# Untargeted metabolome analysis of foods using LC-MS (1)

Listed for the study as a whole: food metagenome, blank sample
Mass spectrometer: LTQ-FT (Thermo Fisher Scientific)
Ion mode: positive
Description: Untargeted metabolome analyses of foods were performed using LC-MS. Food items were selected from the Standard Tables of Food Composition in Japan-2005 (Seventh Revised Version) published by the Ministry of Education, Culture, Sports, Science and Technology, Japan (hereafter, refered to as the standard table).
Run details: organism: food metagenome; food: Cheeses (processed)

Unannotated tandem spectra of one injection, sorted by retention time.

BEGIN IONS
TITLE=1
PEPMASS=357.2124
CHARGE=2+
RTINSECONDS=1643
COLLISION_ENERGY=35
199.0485 136
227.0411 308
244.2110 63
340.0320 28
348.4183 57
373.3106 30
487.3196 999
488.3908 126
600.3914 134
601.2843 20
END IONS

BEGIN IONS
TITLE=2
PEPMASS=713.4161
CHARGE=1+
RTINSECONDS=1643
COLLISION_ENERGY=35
208.0514 31
209.1088 61
225.0764 94
226.1023 219
227.0725 122
243.2065 714
245.1245 28
296.3336 39
313.2236 35
339.2332 25
341.2307 582
349.0983 22
356.3217 84
366.2404 50
367.3243 124
373.3928 97
451.3411 238
452.3419 371
453.4485 28
469.2706 999
472.3965 43
487.2349 221
493.2216 23
494.2942 29
495.5215 22
548.3577 68
566.5388 126
584.4263 43
610.4553 31
660.4192 25
667.9284 25
678.2930 54
695.4191 258
696.4169 454
697.0734 27
703.5287 34
END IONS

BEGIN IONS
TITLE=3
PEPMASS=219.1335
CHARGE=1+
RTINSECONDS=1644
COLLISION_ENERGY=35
131.9999 392
173.0818 691
201.0410 999
END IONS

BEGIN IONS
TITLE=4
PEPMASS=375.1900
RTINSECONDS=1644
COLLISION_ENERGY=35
226.0653 35
244.1011 51
339.0764 81
340.0787 120
357.1147 999
358.0484 25
END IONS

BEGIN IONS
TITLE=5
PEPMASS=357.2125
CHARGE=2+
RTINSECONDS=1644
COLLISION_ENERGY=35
199.1040 150
227.0369 348
244.0612 40
348.5100 26
373.3251 25
487.3120 999
488.3016 85
600.3675 112
END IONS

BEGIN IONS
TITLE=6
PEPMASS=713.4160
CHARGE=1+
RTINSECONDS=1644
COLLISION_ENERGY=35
209.1949 93
226.1285 231
227.0495 182
243.1954 659
338.3970 61
339.2272 48
341.2660 652
356.3773 135
366.1633 54
367.2603 108
373.3553 129
451.3362 308
452.3344 410
469.3260 999
470.4036 32
472.1685 30
487.3636 176
495.1121 40
549.6111 84
566.5513 62
584.8525 24
599.9970 23
678.4667 79
695.2845 201
696.5140 401
END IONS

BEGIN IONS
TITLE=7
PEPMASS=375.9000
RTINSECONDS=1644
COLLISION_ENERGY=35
149.8920 27
226.1868 25
244.1110 50
327.3922 23
339.0767 57
340.1566 125
357.1626 999
358.1703 221
364.4235 53
370.2523 26
END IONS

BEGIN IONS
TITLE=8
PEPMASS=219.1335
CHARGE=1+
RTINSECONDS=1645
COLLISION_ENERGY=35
132.0430 426
173.0102 778
201.0189 999
END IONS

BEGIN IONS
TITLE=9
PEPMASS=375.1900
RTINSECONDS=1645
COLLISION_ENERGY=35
132.0714 31
226.0981 37
244.1026 58
339.1714 83
340.1253 121
357.1181 999
358.1054 29
END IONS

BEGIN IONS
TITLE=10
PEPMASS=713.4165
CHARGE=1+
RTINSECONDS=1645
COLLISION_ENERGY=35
208.0823 46
209.1362 50
225.2077 66
226.0670 248
227.1379 141
228.0503 35
243.0993 592
296.0128 34
321.3156 21
323.3262 32
338.1709 25
339.3517 35
341.2054 617
356.2780 66
366.2519 75
367.3621 125
373.3624 107
379.4487 28
451.2996 191
452.2864 407
469.3185 999
470.3762 48
487.2665 235
495.4778 37
548.7430 26
549.5798 31
566.5914 75
600.5667 40
611.4893 22
678.5303 33
695.3401 121
696.4461 365
END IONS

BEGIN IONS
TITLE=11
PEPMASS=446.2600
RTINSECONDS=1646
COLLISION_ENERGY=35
194.0475 31
211.0823 98
219.1620 56
228.1165 576
315.1091 25
327.1263 999
428.2857 363
429.2784 35
436.9301 52
END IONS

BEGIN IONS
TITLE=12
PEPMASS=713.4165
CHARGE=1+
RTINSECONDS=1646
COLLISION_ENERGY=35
209.1631 62
225.1433 163
226.0625 384
227.1253 256
228.1567 33
243.1552 747
296.3207 47
338.3646 82
339.2176 49
341.1940 759
342.1443 96
356.3469 97
367.4517 103
451.3387 310
452.3301 443
453.3033 94
469.2922 999
470.3194 329
481.4057 29
487.4799 343
488.3151 40
549.3692 32
566.5025 100
567.3632 39
583.3148 35
584.4178 23
598.2875 117
601.1456 44
611.4706 31
678.4490 34
679.3467 65
695.3539 72
696.4770 533
697.4756 227
END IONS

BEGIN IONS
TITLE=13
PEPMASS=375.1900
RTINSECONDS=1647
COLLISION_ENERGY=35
132.0266 35
226.1161 25
244.1091 61
339.1066 81
340.1597 131
357.1329 999
358.0545 37
END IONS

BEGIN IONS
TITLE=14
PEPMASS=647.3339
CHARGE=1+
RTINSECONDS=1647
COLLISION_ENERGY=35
200.1238 22
230.0778 44
301.2960 27
317.1862 22
329.2387 48
347.3109 60
348.3235 22
394.1882 41
395.2014 24
411.2408 135
412.2416 71
429.2244 182
430.2944 167
431.3286 56
448.2516 244
449.3467 96
480.3217 34
481.3158 37
498.2937 200
499.3079 91
516.2464 452
517.2691 128
593.5776 22
594.3726 31
595.4167 24
611.3632 130
612.3549 158
613.4810 43
629.3848 999
630.3765 623
631.3748 49
END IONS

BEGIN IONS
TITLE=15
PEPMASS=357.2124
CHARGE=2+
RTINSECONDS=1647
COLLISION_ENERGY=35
199.0489 137
227.0549 360
228.0686 40
244.2374 27
348.6491 26
487.3250 999
488.2855 259
600.3564 94
601.4196 27
END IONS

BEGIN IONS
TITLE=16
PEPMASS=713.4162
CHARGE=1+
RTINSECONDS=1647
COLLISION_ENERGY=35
208.1230 32
209.0972 67
225.2169 149
226.0864 248
227.1244 190
243.1020 688
244.0877 70
245.0992 30
256.0148 20
339.1664 32
341.1311 588
342.3080 73
356.4061 70
366.1912 28
367.2479 96
373.1827 152
451.2720 140
452.2881 359
453.3174 133
469.2886 999
470.3334 221
487.2292 227
488.3123 52
549.2921 21
566.4973 118
567.5123 39
598.4452 50
604.3795 27
678.5406 62
695.5125 95
696.4535 409
697.5413 134
END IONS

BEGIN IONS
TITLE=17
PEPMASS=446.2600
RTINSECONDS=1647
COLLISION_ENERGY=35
194.0234 30
211.1026 145
219.1062 45
228.0904 574
246.2417 44
327.1891 999
428.3186 243
429.3034 56
438.4409 24
END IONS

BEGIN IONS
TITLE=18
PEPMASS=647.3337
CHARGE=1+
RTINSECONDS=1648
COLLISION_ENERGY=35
230.1280 39
347.2582 20
348.2275 21
394.4299 26
411.2512 105
412.2122 123
429.2239 128
430.3602 131
431.2878 57
448.1463 145
449.1992 155
481.3280 50
482.3345 38
498.2243 100
499.3783 175
500.3013 46
516.3405 280
517.3605 246
594.3180 34
595.2970 39
611.2934 51
612.3199 189
613.4379 68
629.4017 378
630.3679 999
631.4916 99
END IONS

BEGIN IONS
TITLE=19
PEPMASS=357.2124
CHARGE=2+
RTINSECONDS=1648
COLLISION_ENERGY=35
199.1023 156
200.0652 27
227.0427 363
228.0496 45
348.5814 27
487.3100 999
488.3078 240
600.3746 108
601.4554 35
END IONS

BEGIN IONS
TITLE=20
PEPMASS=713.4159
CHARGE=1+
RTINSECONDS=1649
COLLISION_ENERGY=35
207.9467 33
209.1540 130
225.1932 92
225.9959 287
227.0737 155
228.1782 51
243.1688 563
244.1070 59
245.1940 50
295.9771 33
321.2505 26
339.1788 46
341.1622 620
342.2601 70
356.2793 35
357.2154 23
366.2431 56
367.2565 69
368.2604 22
373.3613 92
451.3232 172
452.3702 432
453.3647 51
469.3090 999
470.3699 177
487.3694 195
488.3552 46
549.4534 60
566.5178 85
567.4859 53
598.4529 40
600.5155 21
695.4516 117
696.5187 337
697.4354 66
END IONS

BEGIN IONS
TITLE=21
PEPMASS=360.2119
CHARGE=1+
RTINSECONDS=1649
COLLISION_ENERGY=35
148.0297 92
185.0877 139
186.0997 67
213.0332 999
214.0661 596
335.8876 23
341.9923 66
343.1008 41
344.0524 74
348.9195 51
349.9115 136
END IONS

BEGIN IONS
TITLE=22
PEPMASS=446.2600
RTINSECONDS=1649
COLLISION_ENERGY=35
194.0408 32
211.0880 92
219.0542 58
220.0783 39
228.0313 680
246.1755 20
327.1308 999
428.2183 314
429.3890 56
END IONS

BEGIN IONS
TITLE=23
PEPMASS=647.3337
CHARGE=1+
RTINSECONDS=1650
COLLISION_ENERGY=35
230.1544 39
329.2758 26
347.2648 56
394.2586 35
411.2256 123
412.2911 56
429.2325 158
430.2715 122
431.2994 38
448.2480 244
449.3350 42
480.2846 34
481.2297 42
482.3193 23
498.3038 186
499.2994 92
516.2670 405
517.3990 88
594.3575 29
611.3713 133
612.4070 122
613.5195 21
629.4061 999
630.3621 427
631.3214 31
END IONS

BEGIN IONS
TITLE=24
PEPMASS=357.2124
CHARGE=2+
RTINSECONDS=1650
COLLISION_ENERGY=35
199.1310 169
200.1409 23
227.0265 344
228.1413 34
348.5938 33
487.3686 999
488.3498 206
600.3818 116
601.4305 33
END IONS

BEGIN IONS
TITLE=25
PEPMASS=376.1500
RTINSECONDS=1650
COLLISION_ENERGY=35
150.0040 120
226.0417 38
237.2042 21
244.0470 43
283.9840 21
318.6854 26
327.2911 29
333.3967 43
339.1066 52
340.0740 90
341.0366 35
357.1648 730
358.1018 999
361.2661 27
364.6524 96
370.1714 188
END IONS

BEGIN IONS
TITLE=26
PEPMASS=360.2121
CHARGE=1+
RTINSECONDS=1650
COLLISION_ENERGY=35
148.0223 73
185.0890 105
186.1410 97
213.0536 999
214.1552 592
303.2149 22
335.9644 54
341.9131 56
343.0723 31
344.1483 70
349.8680 179
END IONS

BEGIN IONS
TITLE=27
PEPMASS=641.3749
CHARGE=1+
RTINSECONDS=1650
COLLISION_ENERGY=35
224.1474 83
231.2856 35
233.0782 43
234.9202 34
251.1614 28
344.3447 55
351.3961 63
361.3824 373
362.2390 85
364.3941 143
379.3652 999
382.2157 499
400.3658 265
458.5167 32
494.1957 27
513.2562 116
523.2953 21
533.2840 40
576.4742 40
582.9949 41
597.3649 43
603.1959 49
614.6457 134
623.4112 99
END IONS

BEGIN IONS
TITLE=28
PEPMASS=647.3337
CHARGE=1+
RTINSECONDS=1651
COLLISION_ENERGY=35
230.1586 36
329.3184 24
347.2495 51
394.2368 44
411.2284 128
429.1943 123
430.3538 96
448.2860 216
480.3374 39
481.3077 43
498.2819 174
499.3674 38
516.2487 347
594.3297 33
611.3863 125
612.3609 91
629.3351 999
630.4145 89
END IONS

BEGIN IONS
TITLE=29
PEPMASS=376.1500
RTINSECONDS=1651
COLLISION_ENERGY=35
131.9619 21
150.0486 131
226.0676 40
244.0333 47
293.0134 20
318.9451 21
327.2297 27
339.2096 50
340.1342 118
341.1816 41
357.1679 999
358.1184 983
365.1218 21
366.9962 39
370.2388 122
END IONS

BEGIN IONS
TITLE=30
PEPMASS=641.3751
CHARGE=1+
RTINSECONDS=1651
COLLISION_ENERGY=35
221.1459 62
224.1080 31
233.1119 28
235.2614 45
251.1282 47
261.2660 29
263.0569 67
343.2744 72
344.2500 23
351.2822 45
361.3248 440
362.3986 106
364.2397 204
379.3248 999
382.2705 358
400.3237 275
458.3298 26
513.3242 56
523.2162 42
543.2935 43
597.1070 59
606.3996 31
623.5104 76
624.4587 25
END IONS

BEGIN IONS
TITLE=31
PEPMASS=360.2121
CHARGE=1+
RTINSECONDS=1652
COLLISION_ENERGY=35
148.0840 75
185.0525 162
186.1865 52
213.0216 999
214.1452 296
330.0509 23
342.0935 40
344.0574 34
350.2119 59
END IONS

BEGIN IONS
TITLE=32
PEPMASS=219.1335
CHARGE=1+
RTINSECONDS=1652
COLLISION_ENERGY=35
131.9351 207
133.0549 258
173.1107 277
174.0326 696
201.1347 235
202.0645 999
END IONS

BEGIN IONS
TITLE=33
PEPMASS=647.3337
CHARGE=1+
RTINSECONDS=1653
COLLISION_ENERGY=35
230.1017 37
317.1297 23
347.1710 57
394.3280 35
411.1782 112
429.1917 151
430.3506 112
448.2542 255
480.2518 36
481.2046 38
498.2744 198
499.1973 33
516.2617 432
593.5553 34
594.3857 31
611.3984 150
612.3674 93
629.3616 999
630.4229 109
END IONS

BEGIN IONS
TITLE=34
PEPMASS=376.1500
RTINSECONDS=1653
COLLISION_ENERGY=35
149.9692 159
226.0769 23
244.0165 80
318.7147 20
339.0297 65
340.1188 150
341.1674 49
357.1328 999
358.1451 933
364.7600 44
370.2112 107
END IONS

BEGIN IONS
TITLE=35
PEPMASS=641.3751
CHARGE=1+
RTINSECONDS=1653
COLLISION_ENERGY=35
221.2706 55
235.1066 34
251.2307 54
263.1569 38
279.0839 28
343.4041 81
344.4135 27
361.3005 421
364.3803 213
379.3897 999
382.3199 281
396.1524 24
400.3083 161
458.4299 63
476.2535 33
494.4977 29
509.1188 23
513.3242 39
523.4682 50
543.3776 64
597.3323 42
606.4791 38
622.8888 28
623.6902 47
624.5999 23
END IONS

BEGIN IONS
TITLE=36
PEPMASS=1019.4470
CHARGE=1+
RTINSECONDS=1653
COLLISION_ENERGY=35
411.2411 35
429.2719 31
447.2351 644
537.3418 57
548.2823 90
555.3038 132
573.4001 141
635.4414 53
650.4833 21
717.2245 20
735.4125 31
753.3330 44
771.5922 58
797.5400 39
815.5629 21
818.4341 46
832.9781 113
833.5920 999
836.4951 222
853.8706 31
854.5486 168
872.4750 263
957.2957 33
965.3308 24
983.4391 422
1001.4645 249
END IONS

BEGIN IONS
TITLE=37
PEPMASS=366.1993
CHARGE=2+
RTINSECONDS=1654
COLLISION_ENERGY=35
240.1809 22
251.2294 24
334.1518 49
339.5096 49
348.4530 322
357.2373 999
357.9843 49
474.4013 30
582.3892 128
END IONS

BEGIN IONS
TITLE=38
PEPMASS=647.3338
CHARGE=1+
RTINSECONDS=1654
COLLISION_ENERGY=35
229.9464 28
283.2952 26
317.2361 24
329.3030 24
347.2962 48
394.1669 46
411.3060 157
412.3900 28
429.3035 161
430.3978 129
448.2134 310
480.3069 31
481.2213 45
498.3062 201
499.3110 45
516.2202 400
593.6008 39
594.4173 37
611.3714 152
612.5011 80
629.3743 999
630.4202 108
END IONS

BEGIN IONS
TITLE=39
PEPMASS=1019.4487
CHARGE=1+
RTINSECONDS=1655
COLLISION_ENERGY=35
411.2147 23
429.2581 31
447.2470 611
494.3615 21
520.5222 23
537.3663 37
548.3987 97
555.4099 149
558.1970 36
573.3131 150
635.4677 53
638.3088 30
639.3395 25
735.3030 22
771.2444 38
815.4945 54
818.3124 28
833.4768 999
836.4681 255
854.3842 95
872.3751 330
957.5406 41
965.5712 38
983.4874 289
1001.5586 278
END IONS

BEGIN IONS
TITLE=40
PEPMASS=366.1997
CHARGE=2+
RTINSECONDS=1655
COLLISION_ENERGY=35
240.0522 21
334.3784 31
339.7334 30
348.4494 330
357.1974 999
358.0232 32
582.4045 131
END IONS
